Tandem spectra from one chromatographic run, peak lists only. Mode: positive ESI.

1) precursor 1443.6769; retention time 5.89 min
s (40-100%): 1323.5486, 1324.5496, 1383.5649, 1384.5839, 1385.5929. m (10-40%): 296.1831, 462.3048, 577.6793, 651.2184, 1083.4839, 1143.4915, 1263.5446, 1264.5380, 1265.6106.

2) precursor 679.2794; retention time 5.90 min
s (40-100%): 337.1041, 365.1352. m (10-40%): 338.1093, 366.1389. w (0-10%): 163.0764, 317.1785, 337.1990, 367.1374, 677.3288.

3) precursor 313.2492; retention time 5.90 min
s (40-100%): 149.0590. m (10-40%): 105.0342. w (0-10%): 111.1185, 123.1175, 125.1000, 160.1091, 167.0699, 177.0895, 189.0655, 189.1174, 225.1550, 235.0079, 253.0174, 295.0877.

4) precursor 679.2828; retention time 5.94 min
s (40-100%): 337.1049, 365.1361. m (10-40%): 338.1085, 366.1394. w (0-10%): 339.1121.

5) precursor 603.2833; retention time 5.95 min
s (40-100%): 261.1086, 365.1351. m (10-40%): 262.1137, 366.1364. w (0-10%): 194.1047, 219.1451, 224.1687, 230.1502, 249.1509, 308.2918, 337.1020, 338.1060, 369.6845, 601.4349.

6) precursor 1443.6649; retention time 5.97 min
s (40-100%): 1107.4000, 1143.4973, 1265.5420, 1323.5579, 1324.5571, 1325.5836, 1383.5807, 1384.6038, 1385.6058, 1440.6428. m (10-40%): 337.1169, 1263.5427, 1264.5452, 1438.6465.

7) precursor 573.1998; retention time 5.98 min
s (40-100%): 337.1035, 365.1345. m (10-40%): 133.0860, 149.1209, 265.2039, 267.1665, 302.2260, 306.1587, 335.2211, 341.1887, 366.1413, 367.1462, 519.8028, 543.7871.

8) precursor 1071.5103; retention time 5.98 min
s (40-100%): 107.0847, 119.0871, 133.1002, 157.0984, 193.1003, 209.1284, 220.1321, 221.1315, 390.2454, 449.2654, 711.3395, 771.3528, 831.3610, 951.4125.

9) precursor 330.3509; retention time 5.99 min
s (40-100%): 149.0597, 312.3256. m (10-40%): 105.0327, 150.0653, 253.2166, 294.3098. w (0-10%): 95.0859, 104.9154, 111.1164, 120.0648, 204.1742, 217.1597, 282.3164, 311.1856.

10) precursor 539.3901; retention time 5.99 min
s (40-100%): 407.1975, 530.8475, 533.3212, 533.8296. m (10-40%): 165.0895, 233.1869, 355.7191, 451.2319, 475.7918, 495.2596, 501.5248, 503.3403, 510.0075, 537.3317.

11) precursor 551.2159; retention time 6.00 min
s (40-100%): 149.0596, 193.0856. m (10-40%): 105.0337, 150.0629, 341.1026. w (0-10%): 194.0902, 253.1337, 342.1079.

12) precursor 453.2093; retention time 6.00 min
s (40-100%): 104.0273, 106.0345, 133.0889, 147.0811, 165.0899, 210.1238, 221.1423, 234.1948, 243.1581, 295.0783, 314.2095, 326.1960, 389.7235, 445.2716.

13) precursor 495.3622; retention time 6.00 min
s (40-100%): 486.8223, 487.3290. m (10-40%): 121.0672, 233.1916, 254.1398, 277.2189, 323.7443, 345.7435, 430.7738, 433.7441, 478.8479, 487.8194, 489.2987, 489.8069.

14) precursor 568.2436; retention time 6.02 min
s (40-100%): 149.0592, 341.1013. m (10-40%): 105.0333, 150.0605, 193.0849. w (0-10%): 133.0903, 170.1029, 194.0902, 258.0035, 297.1713, 317.2091, 342.1068, 385.1278, 538.4267.

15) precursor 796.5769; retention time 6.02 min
s (40-100%): 133.1082, 147.0787, 183.1389, 202.0801, 234.1851, 245.0999, 253.1432, 277.2143, 309.1897, 321.2395, 334.2063, 341.1742, 514.2150, 779.5197.

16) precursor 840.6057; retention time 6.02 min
s (40-100%): 121.0646, 133.0872, 233.1888, 243.1148, 245.1092, 277.2187, 299.1060, 365.1317, 366.1324, 472.0781, 495.0911, 645.3511, 646.7308, 823.5311.

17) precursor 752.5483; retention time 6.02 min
s (40-100%): 133.0830, 147.0817, 177.1089, 233.1896, 365.1344, 735.4818. m (10-40%): 121.0633, 121.1027, 135.1023, 155.0846, 344.2257, 364.1997, 412.2073, 503.8120.

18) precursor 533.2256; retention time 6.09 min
s (40-100%): 362.1281. m (10-40%): 363.1306. w (0-10%): 105.0332, 163.0761, 381.1009, 399.1108, 503.1371, 504.1420.

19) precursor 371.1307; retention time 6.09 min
s (40-100%): 105.0337, 163.0750. m (10-40%): 106.0344, 164.0773, 164.9940. w (0-10%): 191.0135, 209.0701, 295.0285, 309.0898, 310.0959, 313.0558, 359.0419, 368.1513, 369.3472.

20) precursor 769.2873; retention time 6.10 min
s (40-100%): 427.1049. m (10-40%): 105.0330, 160.9893, 163.0769, 428.1091, 445.1172. w (0-10%): 178.9996, 305.0700, 365.1334, 381.1008, 426.1036, 446.1154, 544.2739, 638.3283.

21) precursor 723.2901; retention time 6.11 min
s (40-100%): 381.1101. m (10-40%): 382.1138, 383.1117.

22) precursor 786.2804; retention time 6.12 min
s (40-100%): 444.0944, 462.1087. m (10-40%): 105.0344, 163.0754, 179.0024, 197.0075, 340.0841, 443.0821, 445.1001, 463.1060. w (0-10%): 160.9908, 283.0312, 447.0840, 447.2228.

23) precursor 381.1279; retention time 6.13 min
s (40-100%): 105.0333. m (10-40%): 132.1053, 163.0737, 203.9981, 215.0260, 310.0558, 317.0067, 334.0181, 371.0519. w (0-10%): 191.0721, 241.9905, 267.0365, 272.0277, 297.9831.

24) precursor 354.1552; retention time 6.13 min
s (40-100%): 105.0340, 163.0736. m (10-40%): 106.0408, 107.0360, 164.0748, 193.0782, 279.1077, 293.1233, 294.1028, 295.1130, 303.0817, 307.1928, 308.3300, 352.2651.

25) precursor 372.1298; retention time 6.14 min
s (40-100%): 105.0337, 163.0757, 370.1135. m (10-40%): 106.0367, 164.0767, 235.0044, 309.0945. w (0-10%): 123.0844, 124.9888, 161.1347, 176.9810, 233.9970, 310.0964, 313.0509.

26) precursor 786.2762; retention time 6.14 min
s (40-100%): 444.0952, 462.1080. m (10-40%): 105.0324, 160.9888, 163.0744, 381.1012, 445.0988, 446.0876, 463.1063. w (0-10%): 178.9996, 179.0875, 341.1814, 464.1113, 645.3002.

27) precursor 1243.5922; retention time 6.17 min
s (40-100%): 199.1454, 205.0992, 247.1473, 271.1505, 301.1944, 442.2777, 1003.4498, 1063.4669, 1064.4556, 1123.4933, 1124.4877, 1183.5142, 1184.5283, 1241.6099.

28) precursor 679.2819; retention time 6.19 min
s (40-100%): 337.1039, 365.1357. m (10-40%): 338.1068, 366.1376. w (0-10%): 261.1702, 301.2174, 307.1823, 313.2057, 337.1898, 339.1108, 677.3223, 677.4182.

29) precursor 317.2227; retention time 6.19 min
s (40-100%): 105.0328, 149.0585. m (10-40%): 150.0624. w (0-10%): 137.0994, 161.1397, 180.8640, 189.1146, 221.1215, 241.0974, 245.2267, 263.2337, 264.2494, 298.2638, 307.1927.

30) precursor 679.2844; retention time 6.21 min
s (40-100%): 337.1040, 365.1356. m (10-40%): 338.1088, 366.1367. w (0-10%): 319.1865, 339.1096, 344.1591, 367.1382, 677.3901.

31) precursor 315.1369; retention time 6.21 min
s (40-100%): 149.0596. m (10-40%): 91.0536, 105.0325, 149.0229, 150.0619. w (0-10%): 106.0434, 109.0760, 123.1197, 125.0987, 150.0253, 170.0328, 183.1899, 221.2250, 298.0716.

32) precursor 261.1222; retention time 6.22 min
s (40-100%): 108.0525, 109.0635, 115.0128, 119.0871, 129.0561, 145.1065, 147.1148, 159.0641, 191.0198, 201.8878, 225.1519, 229.2912, 245.2301, 259.1218.

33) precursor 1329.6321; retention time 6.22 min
s (40-100%): 1089.5032, 1090.4882, 1149.5137, 1209.5273, 1210.5400, 1269.5450, 1270.5377, 1270.5853. m (10-40%): 145.1066, 588.3403, 1030.4485, 1211.5219, 1325.6155, 1327.5381.

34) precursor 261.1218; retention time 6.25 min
s (40-100%): 101.9469, 106.9784, 124.0769, 131.0219, 135.1184, 178.1680, 183.0984, 201.1060, 207.1426, 229.1407, 237.1189, 245.2326, 247.1680, 257.1577.

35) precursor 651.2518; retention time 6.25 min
s (40-100%): 337.1036. m (10-40%): 338.1085, 365.1402. w (0-10%): 207.0986, 257.1418, 269.0060, 290.1436, 291.1776, 301.2693, 309.2035, 321.1770, 339.1074, 466.1949, 544.2695.

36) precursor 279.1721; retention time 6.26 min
s (40-100%): 149.0231. m (10-40%): 121.0277, 150.0273, 275.1518. w (0-10%): 80.9122, 99.0784, 105.0743, 145.1031, 153.1271, 167.0357, 194.1656, 245.2276, 255.0449, 263.2356.

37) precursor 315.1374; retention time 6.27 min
s (40-100%): 149.0592. m (10-40%): 105.0336, 150.0627, 261.2200, 279.2296. w (0-10%): 110.1043, 132.1009, 141.0269, 193.1639, 194.1046, 226.1198, 238.2255, 263.2374, 295.1711.

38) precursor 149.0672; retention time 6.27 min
s (40-100%): 105.0335, 121.0289. m (10-40%): 91.0103, 93.0302, 119.9741, 122.0302, 132.0061, 141.0906.

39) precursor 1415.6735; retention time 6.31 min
s (40-100%): 443.2085, 493.3153, 494.3064, 554.3214, 1115.4929, 1235.5372, 1295.5743, 1296.5759, 1297.5721, 1355.5922, 1356.5793, 1411.6477, 1412.6486, 1413.6252.

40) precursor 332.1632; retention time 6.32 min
s (40-100%): 149.0600. m (10-40%): 105.0336. w (0-10%): 94.0205, 97.9712, 107.0422, 131.9773, 137.1111, 138.0977, 150.0620, 227.0716, 254.0709, 288.6823, 297.1935, 311.1962.

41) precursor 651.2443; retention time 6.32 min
s (40-100%): 337.1047. m (10-40%): 338.1069, 339.1152, 365.1268. w (0-10%): 133.0783, 279.2007, 333.1857, 335.2065, 353.1998, 365.1626, 419.2817, 454.2854, 590.2585, 649.3727.

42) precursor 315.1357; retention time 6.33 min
s (40-100%): 105.0325, 149.0595. m (10-40%): 151.0660, 279.2325. w (0-10%): 97.0973, 109.1009, 133.1036, 137.1367, 145.0840, 152.1298, 155.1441, 237.2169, 246.1156, 260.0835.

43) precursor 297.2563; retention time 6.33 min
s (40-100%): 127.1132, 169.1223, 279.2314. m (10-40%): 107.0854, 109.1024, 123.1159, 137.1325, 153.1263, 243.2085, 257.2471, 261.2244, 277.2159, 278.2210, 280.2372.

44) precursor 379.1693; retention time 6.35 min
s (40-100%): 114.9468, 121.1092, 147.1172, 195.0663, 198.1086, 203.1414, 241.0728, 263.0356, 291.1097, 299.2125, 327.2634, 337.0972, 338.1008, 357.0367.

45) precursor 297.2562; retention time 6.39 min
s (40-100%): 183.1378, 251.2372. m (10-40%): 153.1303, 169.1578, 184.1404, 233.2280, 252.2397, 261.2179, 279.2317. w (0-10%): 109.1002, 123.1183, 139.1115, 141.1298, 170.1610.

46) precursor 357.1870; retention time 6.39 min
s (40-100%): 105.0331, 163.0757. m (10-40%): 106.0365, 119.0477, 177.0884, 339.3474. w (0-10%): 162.9292, 163.0282, 191.1270, 324.3275, 332.3040, 338.3434, 349.3129, 355.2817.

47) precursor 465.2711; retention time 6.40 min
s (40-100%): 385.2901. m (10-40%): 386.2950, 463.3257. w (0-10%): 111.1185, 151.1332, 155.0944, 265.1691, 299.0645, 306.1899, 333.2181, 362.1873, 387.3019, 417.1386, 463.2949.

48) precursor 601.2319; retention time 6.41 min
s (40-100%): 365.1371. m (10-40%): 127.0782, 149.0595, 169.1007, 221.1422, 233.0780, 280.2050, 289.0980, 299.2503, 317.1983, 317.7049, 339.7029, 341.2769, 596.8878.

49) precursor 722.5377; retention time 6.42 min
s (40-100%): 379.1501. m (10-40%): 133.0847, 333.2327, 365.1334, 366.1390, 379.2379, 380.1524, 441.1130, 625.3786, 692.9045, 706.4763. w (0-10%): 121.0645, 143.1005, 381.1599.

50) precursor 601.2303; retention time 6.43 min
s (40-100%): 365.1346. m (10-40%): 167.1080, 179.1186, 249.2387, 255.2324, 261.1121, 307.2314, 323.2327, 363.2517, 460.2766, 527.7713, 545.1097, 598.4366, 599.3294.

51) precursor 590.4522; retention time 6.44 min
s (40-100%): 177.1123, 573.4041. m (10-40%): 121.0656, 133.0880, 148.0884, 221.1441, 228.1126, 273.2122, 331.6993, 365.1265, 448.2643, 570.3243, 574.4023, 583.8563.

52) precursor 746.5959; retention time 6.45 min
s (40-100%): 206.1252, 547.3293, 729.5367, 730.5517, 744.5427. m (10-40%): 177.1166, 197.0244, 261.1140, 289.9542, 377.1964, 454.6671, 526.7395, 612.3404, 636.6672.

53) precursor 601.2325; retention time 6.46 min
s (40-100%): 365.1375, 593.9104. m (10-40%): 133.0836, 164.0733, 177.1091, 227.2374, 232.1311, 233.0723, 261.1097, 262.1147, 342.7648, 366.1409, 594.4107, 596.8868.

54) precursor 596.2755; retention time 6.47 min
s (40-100%): 105.0334, 149.0595, 163.0757, 193.0849. m (10-40%): 150.0644, 164.0790, 194.0898, 221.1166, 341.1032, 365.1297, 369.1317, 399.1449, 579.2159, 587.9028.

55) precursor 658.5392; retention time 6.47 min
s (40-100%): 365.1356, 641.4794, 656.4974. m (10-40%): 134.0987, 141.0882, 151.0746, 221.1400, 363.2506, 422.3816, 536.7574, 582.5064, 642.4816, 653.8442, 655.4349.

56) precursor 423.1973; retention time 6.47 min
s (40-100%): 113.1292, 123.0381, 151.0550, 166.0890, 173.1374, 177.1139, 193.9494, 233.1430, 257.2533, 271.1920, 289.1656, 302.1914, 406.2579, 420.2739.

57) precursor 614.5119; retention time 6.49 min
s (40-100%): 133.0842, 315.2898, 319.2289, 597.4512, 598.4562, 612.4650. m (10-40%): 153.0779, 293.1998, 310.1937, 563.6858, 564.6634, 573.8478, 595.4248, 599.5699.

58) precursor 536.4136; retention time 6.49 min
s (40-100%): 527.8712, 528.3806, 530.8516, 534.3365. m (10-40%): 133.0853, 199.1258, 267.0592, 309.1906, 337.1021, 494.3015, 509.3206, 528.8728, 530.3580, 534.8405.

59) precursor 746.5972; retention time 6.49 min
s (40-100%): 107.0853, 136.1233, 227.1224, 323.1362, 343.2669, 370.3764, 483.3548, 607.2725, 613.2849, 729.5349, 730.5290, 731.5441, 744.5479, 744.6204.

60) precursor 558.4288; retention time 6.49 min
s (40-100%): 133.0857, 176.1513, 177.1132, 191.1352, 196.0847, 243.1425, 329.2302, 431.2091, 516.3179, 539.6635, 549.8858, 550.3893, 556.3401, 556.3783.

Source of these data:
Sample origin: Homo sapiens
Acquired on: maXis
Material: skin swab
Study: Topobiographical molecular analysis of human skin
